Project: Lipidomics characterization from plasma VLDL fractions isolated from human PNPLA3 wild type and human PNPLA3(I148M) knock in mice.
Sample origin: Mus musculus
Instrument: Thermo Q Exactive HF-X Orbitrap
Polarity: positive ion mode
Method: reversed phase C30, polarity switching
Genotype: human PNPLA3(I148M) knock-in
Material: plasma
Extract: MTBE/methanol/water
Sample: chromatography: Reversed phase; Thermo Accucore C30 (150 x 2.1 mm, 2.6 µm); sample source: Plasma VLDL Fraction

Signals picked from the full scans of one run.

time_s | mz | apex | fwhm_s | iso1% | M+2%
1227 | 240.171 | 1.9e5 | 30 | - | -
1227 | 282.118 | 1.8e5 | 22 | - | -
1227 | 323.219 | 1.8e5 | 57 | - | -
1227 | 255.145 | 1.7e5 | 41 | - | -
1227 | 408.332 | 1.7e5 | 22 | - | -
1227 | 210.099 | 1.5e5 | 4 | - | -
1228 | 236.691 | 6.3e5 | 6 | - | -
1228 | 236.699 | 5.0e5 | 5 | - | -
1228 | 1022.818 | 5.0e5 | 8 | 103 | -
1228 | 1014.831 | 4.6e5 | 4 | - | -
1228 | 236.942 | 4.2e5 | 6 | - | -
1228 | 1002.815 | 3.7e5 | 3 | - | -
1228 | 213.087 | 3.3e5 | 35 | - | -
1228 | 1000.818 | 3.3e5 | 5 | - | -
1228 | 241.096 | 2.7e5 | 193 | - | -
1228 | 231.120 | 2.4e5 | 166 | - | -
1228 | 266.197 | 2.3e5 | 47 | - | -
1228 | 205.075 | 2.2e5 | 236 | - | -
1228 | 204.124 | 2.1e5 | 6 | - | -
1228 | 891.687 | 2.1e5 | 7 | - | -
1228 | 219.086 | 1.9e5 | 74 | - | -
1228 | 228.146 | 1.6e5 | 5 | - | -
1228 | 224.194 | 1.5e5 | 9 | - | -
1229 | 832.739 | 7.3e5 | 5 | 50 | -
1229 | 941.703 | 6.8e5 | 7 | 67 | 38
1229 | 967.717 | 6.5e5 | 6 | 63 | 44
1229 | 963.814 | 6.2e5 | 6 | 47 | -
1229 | 988.815 | 5.2e5 | 5 | 79 | -
1229 | 987.813 | 4.3e5 | 4 | - | -
1229 | 976.802 | 4.1e5 | 5 | - | -
1229 | 947.905 | 3.3e5 | 4 | - | -
1229 | 283.213 | 2.9e5 | 69 | - | -
1229 | 483.272 | 2.0e5 | 10 | - | -
1229 | 926.783 | 1.7e5 | 6 | - | -
1230 | 230.187 | 6.5e5 | 5 | - | -
1230 | 230.195 | 4.8e5 | 4 | - | -
1230 | 230.438 | 4.3e5 | 5 | - | -
1230 | 973.865 | 3.7e5 | 7 | 58 | -
1230 | 224.942 | 3.4e5 | 8 | - | -
1230 | 762.604 | 3.3e5 | 12 | - | -
1230 | 249.171 | 3.3e5 | 25 | - | -
1230 | 269.197 | 3.2e5 | 23 | - | -
1230 | 665.600 | 2.9e5 | 21 | - | -
1230 | 230.446 | 2.9e5 | 3 | - | -
1230 | 265.239 | 2.6e5 | 97 | - | -
1230 | 669.629 | 2.6e5 | 8 | - | -
1230 | 351.330 | 2.4e5 | 20 | - | -
1230 | 430.364 | 2.2e5 | 36 | - | -
1230 | 248.124 | 2.2e5 | 210 | - | -
1230 | 675.659 | 2.2e5 | 29 | - | -
1230 | 280.176 | 2.1e5 | 77 | - | -
1230 | 876.759 | 2.0e5 | 8 | - | -
1230 | 209.165 | 2.0e5 | 11 | - | -
1230 | 765.721 | 1.9e5 | 17 | - | -
1231 | 806.724 | 2.8e5 | 12 | - | -
1231 | 438.228 | 2.1e5 | 8 | - | -
1231 | 279.158 | 1.9e5 | 5 | - | -
1231 | 213.171 | 1.7e5 | 8 | - | -
1232 | 589.604 | 4.4e5 | 75 | - | -
1232 | 248.135 | 2.9e5 | 105 | - | -
1232 | 770.692 | 2.1e5 | 6 | - | -
1232 | 432.280 | 1.9e5 | 31 | - | -
1232 | 542.427 | 1.8e5 | 79 | - | -
1232 | 313.198 | 1.5e5 | 7 | - | -
1232 | 237.134 | 2.8e5 | 257 | - | -
1232 | 340.332 | 1.9e5 | 13 | - | -
1232 | 409.198 | 1.8e5 | 9 | - | -
1232 | 313.996 | 1.8e5 | 9 | - | -
1233 | 240.145 | 2.0e5 | 15 | - | -
1234 | 406.329 | 4.0e5 | 192 | - | -
1234 | 517.257 | 4.0e5 | 149 | - | -
1234 | 786.686 | 3.6e5 | 132 | - | -
1234 | 297.122 | 3.3e5 | 240 | - | -
1234 | 989.867 | 2.4e5 | 7 | - | -
1234 | 295.213 | 2.1e5 | 14 | - | -
1234 | 251.125 | 1.7e5 | 11 | - | -
1235 | 409.312 | 3.1e5 | 213 | - | -
1235 | 659.604 | 2.0e5 | 12 | - | -
1235 | 356.285 | 1.9e5 | 4 | - | -
1235 | 644.495 | 1.7e5 | 4 | - | -
1235 | 331.209 | 1.4e5 | 9 | - | -
1236 | 845.743 | 6.6e5 | 7 | - | -
1236 | 425.367 | 2.4e5 | 23 | - | -
1236 | 320.256 | 1.6e5 | 15 | - | -
1236 | 437.193 | 1.6e5 | 9 | - | -
1237 | 311.256 | 1.5e5 | 4 | - | -
1238 | 559.557 | 2.3e5 | 40 | - | -
1238 | 766.719 | 2.2e5 | 12 | - | -
1238 | 535.503 | 1.7e5 | 7 | - | -
1239 | 943.716 | 5.4e5 | 6 | 75 | -
1239 | 230.691 | 4.6e5 | 7 | - | -
1239 | 230.699 | 3.7e5 | 7 | - | -
1239 | 230.942 | 3.3e5 | 7 | - | -
1239 | 266.173 | 2.8e5 | 157 | - | -
1239 | 978.815 | 2.7e5 | 6 | - | -
1239 | 323.145 | 2.0e5 | 20 | - | -
1239 | 633.631 | 2.0e5 | 16 | - | -
1239 | 297.167 | 2.0e5 | 17 | - | -
1239 | 466.377 | 1.8e5 | 7 | - | -
1239 | 248.187 | 1.7e5 | 6 | - | -
